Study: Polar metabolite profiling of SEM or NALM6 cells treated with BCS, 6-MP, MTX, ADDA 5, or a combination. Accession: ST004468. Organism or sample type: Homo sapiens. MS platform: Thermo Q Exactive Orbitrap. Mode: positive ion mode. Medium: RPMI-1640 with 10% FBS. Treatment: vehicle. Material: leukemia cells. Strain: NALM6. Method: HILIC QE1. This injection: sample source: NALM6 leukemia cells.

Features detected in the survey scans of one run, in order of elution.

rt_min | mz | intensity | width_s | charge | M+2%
3.79 | 286.091 | 3.1e5 | 41 | - | -
3.79 | 283.078 | 3.0e5 | 110 | - | -
3.79 | 303.070 | 2.4e5 | 19 | - | -
3.79 | 252.097 | 1.9e5 | 57 | - | -
3.79 | 187.107 | 1.8e5 | 32 | - | -
3.79 | 120.044 | 1.6e5 | 87 | - | -
3.79 | 258.060 | 1.5e5 | 22 | - | -
3.79 | 251.185 | 1.4e5 | 51 | - | -
3.79 | 102.091 | 1.3e5 | 14 | - | -
3.79 | 156.085 | 1.2e5 | 21 | - | -
3.79 | 254.113 | 9.9e4 | 24 | - | -
3.79 | 442.037 | 8.9e4 | 6 | - | -
3.81 | 184.108 | 1.5e5 | 38 | - | -
3.81 | 167.045 | 1.4e5 | 19 | - | -
3.81 | 147.091 | 1.2e5 | 16 | - | -
3.81 | 280.100 | 1.2e5 | 43 | - | -
3.81 | 147.080 | 1.1e5 | 13 | - | -
3.81 | 223.071 | 1.1e5 | 10 | - | -
3.81 | 221.091 | 9.1e4 | 10 | - | -
3.84 | 137.059 | 3.9e5 | 19 | - | -
3.84 | 159.112 | 2.2e5 | 350 | - | -
3.87 | 122.071 | 4.7e5 | 10 | - | -
3.87 | 146.081 | 3.9e5 | 37 | - | -
3.87 | 380.984 | 2.8e5 | 105 | - | -
3.87 | 452.021 | 2.5e5 | 13 | - | -
3.87 | 790.620 | 1.4e5 | 19 | - | -
3.87 | 366.075 | 1.2e5 | 11 | - | -
3.87 | 164.055 | 9.3e4 | 8 | - | -
3.89 | 187.071 | 4.3e5 | 21 | - | -
3.89 | 136.056 | 1.4e5 | 8 | - | -
3.89 | 146.117 | 1.2e5 | 13 | - | -
3.92 | 124.097 | 1.7e5 | 10 | - | -
3.92 | 430.000 | 1.2e5 | 13 | - | -
3.95 | 111.081 | 6.0e5 | 27 | - | -
3.95 | 128.101 | 5.8e5 | 29 | - | -
3.95 | 146.044 | 2.9e5 | 16 | - | -
3.95 | 103.054 | 1.9e5 | 24 | - | -
3.95 | 199.079 | 1.4e5 | 17 | - | -
3.95 | 317.134 | 1.4e5 | 30 | - | -
3.95 | 302.106 | 1.2e5 | 11 | - | -
3.97 | 114.066 | 8.5e5 | 17 | - | -
3.97 | 813.976 | 1.8e5 | 19 | - | -
3.97 | 266.113 | 1.7e5 | 30 | - | -
3.97 | 345.129 | 1.7e5 | 105 | - | -
3.97 | 421.334 | 1.6e5 | 95 | - | -
3.97 | 127.039 | 1.3e5 | 21 | - | -
3.97 | 178.159 | 1.2e5 | 64 | - | -
3.97 | 174.127 | 1.2e5 | 10 | - | -
3.97 | 174.095 | 1.1e5 | 11 | - | -
3.97 | 290.240 | 1.0e5 | 19 | - | -
4.00 | 101.034 | 2.0e5 | 54 | - | -
4.00 | 181.060 | 1.2e5 | 70 | - | -
4.00 | 396.979 | 8.9e4 | 10 | - | -
4.02 | 162.055 | 8.1e5 | 24 | - | -
4.02 | 167.089 | 7.5e5 | 29 | - | -
4.02 | 212.102 | 3.3e5 | 19 | - | -
4.02 | 259.092 | 2.8e5 | 24 | - | -
4.02 | 184.006 | 2.4e5 | 105 | - | -
4.02 | 304.102 | 1.6e5 | 29 | - | -
4.02 | 398.011 | 1.6e5 | 64 | - | -
4.02 | 581.009 | 1.5e5 | 10 | - | -
4.02 | 303.118 | 1.4e5 | 43 | - | -
4.02 | 200.183 | 1.4e5 | 14 | - | -
4.02 | 211.053 | 1.3e5 | 10 | - | -
4.02 | 139.123 | 1.2e5 | 19 | - | -
4.02 | 239.148 | 1.1e5 | 24 | - | -
4.05 | 112.039 | 6.1e5 | 22 | - | -
4.05 | 118.065 | 2.6e5 | 38 | - | -
4.05 | 279.158 | 2.5e5 | 150 | - | -
4.05 | 227.183 | 1.4e5 | 71 | - | -
4.05 | 282.116 | 1.2e5 | 24 | - | -
4.05 | 301.089 | 1.1e5 | 78 | - | -
4.05 | 214.082 | 1.1e5 | 10 | - | -
4.05 | 150.026 | 1.1e5 | 27 | - | -
4.05 | 442.037 | 9.4e4 | 13 | - | -
4.08 | 162.076 | 3.8e5 | 19 | - | -
4.08 | 152.107 | 2.5e5 | 25 | - | -
4.08 | 148.087 | 8.4e4 | 10 | - | -
4.10 | 124.124 | 2.6e5 | 43 | - | -
4.10 | 124.096 | 2.1e5 | 49 | - | -
4.10 | 221.092 | 1.4e5 | 21 | - | -
4.10 | 309.064 | 1.2e5 | 10 | - | -
4.10 | 370.124 | 1.2e5 | 27 | - | -
4.10 | 102.091 | 1.1e5 | 41 | - | -
4.13 | 165.066 | 8.0e5 | 30 | - | -
4.13 | 140.081 | 7.6e5 | 14 | - | -
4.13 | 139.074 | 5.2e5 | 8 | - | -
4.13 | 254.125 | 2.9e5 | 16 | - | -
4.13 | 107.060 | 1.7e5 | 38 | - | -
4.13 | 317.097 | 1.4e5 | 44 | - | -
4.13 | 783.571 | 1.3e5 | 17 | - | -
4.13 | 257.022 | 1.2e5 | 25 | - | -
4.13 | 228.232 | 1.1e5 | 40 | - | -
4.13 | 170.081 | 9.1e4 | 11 | - | -
4.13 | 433.330 | 8.4e4 | 16 | - | -
4.13 | 360.111 | 8.3e4 | 13 | - | -
4.16 | 291.118 | 8.4e5 | 17 | 1 | -
4.16 | 243.061 | 7.0e5 | 65 | - | -
4.16 | 166.050 | 5.9e5 | 22 | - | -
4.16 | 273.119 | 5.0e5 | 21 | - | -
4.16 | 185.063 | 2.2e5 | 22 | - | -
4.16 | 272.076 | 1.6e5 | 41 | - | -
4.16 | 346.978 | 1.2e5 | 56 | - | -
4.16 | 398.118 | 1.2e5 | 16 | - | -
4.16 | 813.617 | 1.0e5 | 11 | - | -
4.16 | 185.044 | 9.5e4 | 8 | - | -
4.16 | 304.113 | 7.8e4 | 11 | - | -
4.21 | 244.081 | 4.3e5 | 48 | - | -
4.21 | 159.157 | 1.5e5 | 14 | - | -
4.21 | 274.091 | 1.4e5 | 68 | - | -
4.21 | 258.060 | 1.0e5 | 16 | - | -
4.21 | 200.055 | 9.9e4 | 19 | - | -
4.21 | 221.055 | 9.8e4 | 17 | - | -
4.24 | 185.055 | 4.4e5 | 19 | - | -
4.24 | 270.315 | 2.2e5 | 48 | - | -
4.24 | 396.978 | 1.2e5 | 8 | - | -
4.24 | 201.077 | 1.1e5 | 14 | - | -
4.24 | 202.084 | 9.5e4 | 13 | - | -
4.24 | 283.038 | 9.4e4 | 10 | - | -
4.24 | 193.158 | 8.8e4 | 6 | - | -
4.26 | 108.044 | 1.1e5 | 29 | - | -
4.26 | 774.599 | 1.0e5 | 17 | - | -
4.26 | 185.082 | 9.2e4 | 10 | - | -
4.26 | 140.016 | 8.5e4 | 17 | - | -
4.29 | 124.051 | 2.0e5 | 17 | - | -
4.29 | 201.096 | 1.1e5 | 10 | - | -
4.29 | 328.175 | 7.9e4 | 17 | - | -
4.32 | 124.096 | 2.0e5 | 30 | - | -
4.32 | 355.004 | 8.5e4 | 8 | - | -
4.34 | 455.032 | 5.0e5 | 46 | - | -
4.34 | 377.984 | 4.0e5 | 29 | - | -
4.34 | 243.023 | 2.8e5 | 75 | - | -
4.34 | 282.054 | 2.0e5 | 27 | - | -
4.34 | 479.032 | 1.6e5 | 10 | - | -
4.34 | 202.108 | 1.5e5 | 35 | - | -
4.34 | 298.049 | 1.4e5 | 44 | - | -
4.34 | 255.061 | 1.1e5 | 16 | - | -
4.34 | 161.082 | 9.7e4 | 27 | - | -
4.34 | 290.240 | 9.2e4 | 19 | - | -
4.37 | 330.081 | 1.7e5 | 22 | - | -
4.37 | 189.087 | 1.3e5 | 43 | - | -
4.37 | 196.006 | 1.0e5 | 13 | - | -
4.40 | 158.044 | 5.1e5 | 10 | - | -
4.40 | 202.094 | 4.7e5 | 21 | - | -
4.40 | 379.976 | 3.7e5 | 65 | - | -
4.40 | 142.062 | 1.7e5 | 8 | - | -
4.40 | 247.092 | 1.3e5 | 16 | - | -
4.40 | 276.107 | 9.2e4 | 16 | - | -
4.40 | 200.164 | 9.0e4 | 19 | - | -
4.40 | 254.084 | 8.1e4 | 17 | - | -
4.42 | 406.016 | 2.2e5 | 14 | - | -
4.42 | 226.070 | 2.1e5 | 48 | - | -
4.42 | 316.102 | 1.7e5 | 70 | - | -
4.42 | 186.088 | 1.5e5 | 14 | - | -
4.42 | 142.073 | 1.4e5 | 24 | - | -
4.42 | 113.034 | 1.3e5 | 56 | - | -
4.42 | 357.093 | 9.5e4 | 17 | - | -
4.42 | 185.044 | 9.0e4 | 19 | - | -
4.42 | 147.091 | 8.1e4 | 16 | - | -
4.42 | 328.101 | 7.6e4 | 19 | - | -
4.45 | 100.063 | 9.0e5 | 17 | - | -
4.45 | 182.044 | 1.3e5 | 21 | - | -
4.45 | 212.072 | 1.3e5 | 11 | - | -
4.45 | 234.060 | 1.1e5 | 8 | - | -
4.47 | 122.060 | 6.6e5 | 17 | - | -
4.47 | 204.123 | 3.3e5 | 17 | - | -
4.47 | 186.067 | 2.7e5 | 10 | - | -
4.47 | 544.032 | 2.3e5 | 29 | - | -
4.47 | 664.456 | 1.4e5 | 35 | - | -
4.47 | 335.105 | 1.3e5 | 17 | - | -
4.47 | 813.618 | 1.1e5 | 13 | - | -
4.47 | 123.100 | 1.1e5 | 10 | - | -
4.47 | 182.092 | 1.1e5 | 17 | - | -
4.47 | 157.133 | 8.3e4 | 16 | - | -
4.50 | 158.064 | 3.1e5 | 49 | - | -
4.50 | 148.087 | 2.7e5 | 13 | - | -
4.50 | 198.185 | 1.3e5 | 21 | - | -
4.50 | 152.016 | 9.0e4 | 22 | - | -
4.53 | 138.115 | 5.5e5 | 43 | - | -
4.53 | 205.090 | 3.6e5 | 24 | - | -
4.53 | 186.067 | 2.3e5 | 17 | - | -
4.53 | 276.127 | 1.6e5 | 48 | - | -
4.53 | 186.088 | 1.2e5 | 14 | - | -
4.53 | 479.032 | 1.2e5 | 21 | - | -
4.53 | 138.122 | 1.1e5 | 21 | - | -
4.53 | 150.102 | 9.8e4 | 21 | - | -
4.53 | 131.085 | 9.1e4 | 35 | - | -
4.55 | 372.243 | 3.7e5 | 27 | - | -
4.55 | 286.139 | 3.4e5 | 27 | - | -
4.55 | 274.103 | 2.8e5 | 25 | - | -
4.55 | 174.089 | 1.8e5 | 14 | - | -
4.55 | 156.085 | 1.6e5 | 27 | - | -
4.55 | 209.092 | 1.6e5 | 73 | - | -
4.55 | 140.070 | 1.1e5 | 43 | - | -
4.55 | 268.129 | 1.0e5 | 11 | - | -
4.55 | 282.115 | 1.0e5 | 17 | - | -
4.55 | 253.081 | 9.5e4 | 10 | - | -
4.55 | 432.096 | 9.1e4 | 10 | - | -
4.58 | 191.081 | 1.4e5 | 8 | - | -
4.61 | 150.026 | 1.1e5 | 22 | - | -
4.61 | 581.008 | 1.0e5 | 19 | - | -
4.61 | 433.331 | 1.0e5 | 11 | - | -
4.61 | 138.091 | 9.5e4 | 8 | - | -
4.61 | 393.290 | 9.2e4 | 14 | - | -
4.63 | 413.983 | 4.2e5 | 49 | - | -
4.63 | 413.968 | 1.9e5 | 44 | - | -
4.63 | 362.973 | 1.7e5 | 78 | - | -
4.63 | 396.979 | 1.4e5 | 27 | - | -
4.63 | 418.007 | 1.1e5 | 27 | - | -
4.63 | 266.113 | 1.0e5 | 16 | - | -
4.66 | 364.989 | 9.1e5 | 71 | - | -
4.66 | 351.010 | 4.7e5 | 41 | - | -
4.66 | 382.999 | 1.8e5 | 71 | - | -
4.66 | 257.039 | 1.7e5 | 17 | - | -
4.66 | 124.097 | 1.7e5 | 13 | - | -
4.66 | 294.054 | 1.3e5 | 13 | - | -
4.66 | 304.051 | 1.2e5 | 33 | - | -
4.66 | 348.994 | 7.9e4 | 16 | - | -
4.69 | 187.180 | 3.2e5 | 16 | - | -
4.69 | 266.088 | 3.1e5 | 29 | - | -
4.69 | 175.071 | 1.5e5 | 38 | - | -
4.69 | 350.080 | 1.1e5 | 13 | - | -
4.69 | 284.098 | 1.1e5 | 14 | - | -
4.69 | 147.080 | 1.0e5 | 46 | - | -
4.71 | 292.113 | 1.3e5 | 27 | - | -
4.71 | 528.073 | 1.2e5 | 35 | - | -
4.71 | 126.066 | 8.7e4 | 16 | - | -
4.71 | 251.185 | 8.6e4 | 13 | - | -
4.71 | 103.500 | 8.6e4 | 24 | - | -
4.71 | 830.903 | 7.7e4 | 16 | - | -
4.71 | 123.099 | 7.6e4 | 10 | - | -
4.74 | 414.034 | 3.4e5 | 87 | - | -
4.74 | 612.999 | 2.8e5 | 11 | - | -
4.74 | 358.227 | 1.2e5 | 10 | - | -
4.77 | 338.341 | 1.5e5 | 75 | - | -
4.79 | 336.023 | 8.9e5 | 40 | - | -
4.79 | 124.082 | 7.6e5 | 16 | - | -
4.79 | 153.042 | 1.3e5 | 6 | - | -
4.79 | 380.964 | 1.1e5 | 35 | - | -
4.79 | 212.164 | 1.1e5 | 11 | - | -
4.79 | 298.049 | 1.1e5 | 16 | - | -
4.79 | 254.065 | 9.4e4 | 11 | - | -
4.79 | 172.141 | 9.1e4 | 21 | - | -
4.79 | 199.144 | 7.3e4 | 10 | - | -
4.82 | 188.055 | 4.8e5 | 25 | - | -
4.82 | 395.995 | 4.5e5 | 103 | - | -
4.82 | 365.996 | 2.8e5 | 27 | - | -
4.82 | 89.997 | 2.5e5 | 35 | - | -
4.82 | 89.995 | 1.8e5 | 30 | - | -
4.87 | 238.082 | 4.2e5 | 27 | - | -
4.90 | 215.066 | 8.1e5 | 11 | - | -
4.90 | 385.069 | 7.8e5 | 40 | 1 | -
4.90 | 323.087 | 6.6e5 | 10 | - | -
4.90 | 398.977 | 5.9e5 | 8 | - | -
4.90 | 454.054 | 5.5e5 | 8 | - | -
4.90 | 385.087 | 5.5e5 | 11 | - | -
4.90 | 522.081 | 5.1e5 | 8 | - | -
4.90 | 345.086 | 5.0e5 | 8 | - | -
4.90 | 316.066 | 4.8e5 | 11 | - | -
4.90 | 493.119 | 4.5e5 | 8 | - | -
4.90 | 332.097 | 4.5e5 | 13 | - | -
4.90 | 348.064 | 4.4e5 | 11 | - | -
4.90 | 271.038 | 4.4e5 | 54 | - | -
4.90 | 561.073 | 4.2e5 | 11 | - | -
4.90 | 127.050 | 4.1e5 | 11 | - | -
4.90 | 340.113 | 3.9e5 | 42 | - | -
4.90 | 269.076 | 3.8e5 | 13 | - | -
4.90 | 241.081 | 3.5e5 | 13 | - | -
4.90 | 242.065 | 3.4e5 | 13 | - | -
4.90 | 550.076 | 3.3e5 | 14 | - | -
4.90 | 260.076 | 3.3e5 | 37 | - | -
4.90 | 413.021 | 2.8e5 | 99 | - | -
4.90 | 199.983 | 2.8e5 | 18 | - | -
4.90 | 413.082 | 2.7e5 | 11 | - | -
4.90 | 498.135 | 2.6e5 | 8 | - | -
4.90 | 591.084 | 2.5e5 | 14 | - | -
4.90 | 420.048 | 2.5e5 | 6 | - | -
4.90 | 453.161 | 2.4e5 | 14 | - | -
4.90 | 276.071 | 2.1e5 | 24 | - | -
4.90 | 357.092 | 2.1e5 | 14 | - | -
4.90 | 117.102 | 1.8e5 | 5 | - | -
4.90 | 200.055 | 1.7e5 | 26 | - | -
4.90 | 834.030 | 1.5e5 | 6 | - | -
4.90 | 332.069 | 1.5e5 | 8 | - | -
4.90 | 144.080 | 1.4e5 | 10 | - | -
4.90 | 194.092 | 1.2e5 | 8 | - | -
4.93 | 284.069 | 6.7e5 | 10 | - | -
4.93 | 341.097 | 6.6e5 | 11 | - | -
4.93 | 229.081 | 6.5e5 | 22 | - | -
4.93 | 272.087 | 6.1e5 | 22 | - | -
4.93 | 387.103 | 5.7e5 | 16 | - | -
4.93 | 144.982 | 5.5e5 | 33 | - | -
4.93 | 317.097 | 4.5e5 | 13 | - | -
4.93 | 369.092 | 4.0e5 | 19 | - | -
4.93 | 179.081 | 3.9e5 | 19 | - | -
4.93 | 227.066 | 3.7e5 | 24 | - | -
4.93 | 356.108 | 3.6e5 | 11 | - | -
4.93 | 367.005 | 3.6e5 | 79 | - | -
4.93 | 259.093 | 3.2e5 | 22 | - | -
4.93 | 230.065 | 3.1e5 | 42 | - | -
4.93 | 146.980 | 2.3e5 | 29 | - | -
4.93 | 301.102 | 2.3e5 | 27 | - | -
4.93 | 314.134 | 2.3e5 | 40 | - | -
4.93 | 209.055 | 2.1e5 | 14 | - | -
4.93 | 251.102 | 2.0e5 | 16 | - | -
4.93 | 399.103 | 2.0e5 | 34 | - | -
4.93 | 217.097 | 1.9e5 | 27 | - | -
4.93 | 339.129 | 1.9e5 | 22 | - | -
4.93 | 289.102 | 1.9e5 | 35 | - | -
4.93 | 352.018 | 1.9e5 | 33 | - | -
4.93 | 521.096 | 1.8e5 | 10 | - | -
4.93 | 303.118 | 1.8e5 | 30 | - | -
4.93 | 196.108 | 1.8e5 | 54 | - | -
4.93 | 451.101 | 1.7e5 | 11 | - | -
4.93 | 537.091 | 1.6e5 | 14 | - | -
4.93 | 303.082 | 1.6e5 | 51 | - | -
4.93 | 375.103 | 1.6e5 | 10 | - | -
4.93 | 394.070 | 1.6e5 | 24 | - | -
4.93 | 554.106 | 1.6e5 | 10 | - | -
4.93 | 384.103 | 1.5e5 | 16 | - | -
4.93 | 256.081 | 1.4e5 | 62 | - | -
4.93 | 389.118 | 1.4e5 | 24 | - | -
4.93 | 167.045 | 1.4e5 | 77 | - | -
4.93 | 228.134 | 1.3e5 | 25 | - | -
4.93 | 132.096 | 1.3e5 | 29 | - | -
4.93 | 170.044 | 1.2e5 | 17 | - | -
4.93 | 386.119 | 1.1e5 | 10 | - | -
4.95 | 319.020 | 6.4e5 | 10 | - | -
4.95 | 361.123 | 6.3e5 | 22 | - | -
4.95 | 434.935 | 6.0e5 | 18 | - | -
4.95 | 526.021 | 3.8e5 | 10 | - | -
4.95 | 233.113 | 3.4e5 | 16 | - | -
4.95 | 254.107 | 2.9e5 | 37 | - | -
4.95 | 403.118 | 2.8e5 | 14 | - | -
4.95 | 219.097 | 2.5e5 | 66 | - | -
4.95 | 335.015 | 2.2e5 | 10 | - | -
4.95 | 290.086 | 2.2e5 | 22 | - | -
4.95 | 179.063 | 1.8e5 | 137 | - | -
4.95 | 511.020 | 1.6e5 | 6 | - | -
4.95 | 283.038 | 1.5e5 | 21 | - | -
4.95 | 217.118 | 1.5e5 | 30 | - | -
4.95 | 441.161 | 1.5e5 | 10 | - | -
4.95 | 258.060 | 1.3e5 | 10 | - | -
4.95 | 268.092 | 1.2e5 | 25 | - | -
4.98 | 244.093 | 4.4e5 | 21 | - | -
4.98 | 299.123 | 4.3e5 | 22 | - | -
4.98 | 140.034 | 4.3e5 | 18 | - | -
4.98 | 294.115 | 3.4e5 | 19 | - | -
4.98 | 325.102 | 3.4e5 | 16 | 1 | -
4.98 | 362.156 | 2.8e5 | 21 | - | -
4.98 | 190.049 | 2.0e5 | 177 | - | -
4.98 | 398.119 | 2.0e5 | 14 | - | -
4.98 | 299.087 | 1.9e5 | 21 | - | -
4.98 | 759.571 | 1.8e5 | 35 | - | -
4.98 | 257.113 | 1.7e5 | 25 | - | -
4.98 | 203.055 | 1.7e5 | 37 | - | -
4.98 | 266.113 | 1.7e5 | 18 | - | -
4.98 | 252.097 | 1.6e5 | 35 | - | -
4.98 | 305.097 | 1.6e5 | 38 | - | -
4.98 | 214.180 | 1.5e5 | 94 | - | -
4.98 | 185.044 | 1.4e5 | 26 | - | -
4.98 | 200.183 | 1.3e5 | 102 | - | -
5.00 | 460.041 | 8.1e5 | 11 | - | -
5.00 | 331.113 | 6.9e5 | 58 | - | -
5.00 | 420.331 | 5.4e5 | 37 | - | -
5.00 | 358.367 | 4.1e5 | 69 | - | -
5.00 | 277.102 | 3.9e5 | 14 | - | -
5.00 | 122.071 | 3.7e5 | 21 | - | -
5.00 | 286.103 | 3.7e5 | 46 | - | -
5.00 | 154.061 | 3.4e5 | 24 | - | -
5.00 | 76.039 | 2.6e5 | 22 | - | -
5.00 | 317.133 | 2.2e5 | 34 | - | -
5.00 | 206.066 | 2.2e5 | 48 | - | -
5.00 | 296.097 | 1.7e5 | 51 | - | -
5.00 | 350.080 | 1.7e5 | 14 | - | -
5.00 | 251.185 | 1.6e5 | 45 | - | -
5.00 | 735.571 | 1.6e5 | 40 | - | -
5.00 | 189.065 | 1.5e5 | 13 | - | -
5.00 | 239.148 | 1.5e5 | 56 | - | -
5.00 | 808.583 | 1.4e5 | 18 | - | -
5.00 | 182.092 | 1.4e5 | 56 | - | -
5.00 | 147.091 | 1.3e5 | 19 | - | -
5.00 | 768.588 | 1.1e5 | 27 | - | -
5.00 | 211.169 | 9.5e4 | 27 | - | -
5.03 | 227.102 | 6.2e5 | 19 | - | -
5.03 | 810.600 | 3.9e5 | 19 | 1 | -
5.03 | 187.071 | 3.4e5 | 21 | - | -
5.03 | 267.083 | 3.2e5 | 37 | - | -
5.03 | 195.122 | 3.1e5 | 67 | - | -
5.03 | 245.113 | 3.0e5 | 22 | - | -
5.03 | 396.199 | 2.9e5 | 62 | - | -
5.03 | 200.103 | 2.3e5 | 27 | - | -
5.03 | 163.071 | 1.8e5 | 19 | - | -
5.03 | 298.103 | 1.7e5 | 18 | - | -
5.03 | 215.055 | 1.6e5 | 69 | - | -
5.03 | 280.100 | 1.6e5 | 37 | - | -
5.03 | 181.097 | 1.3e5 | 19 | - | -
5.03 | 164.055 | 1.3e5 | 13 | - | -
5.03 | 128.058 | 1.3e5 | 8 | - | -
5.03 | 284.124 | 1.1e5 | 13 | - | -
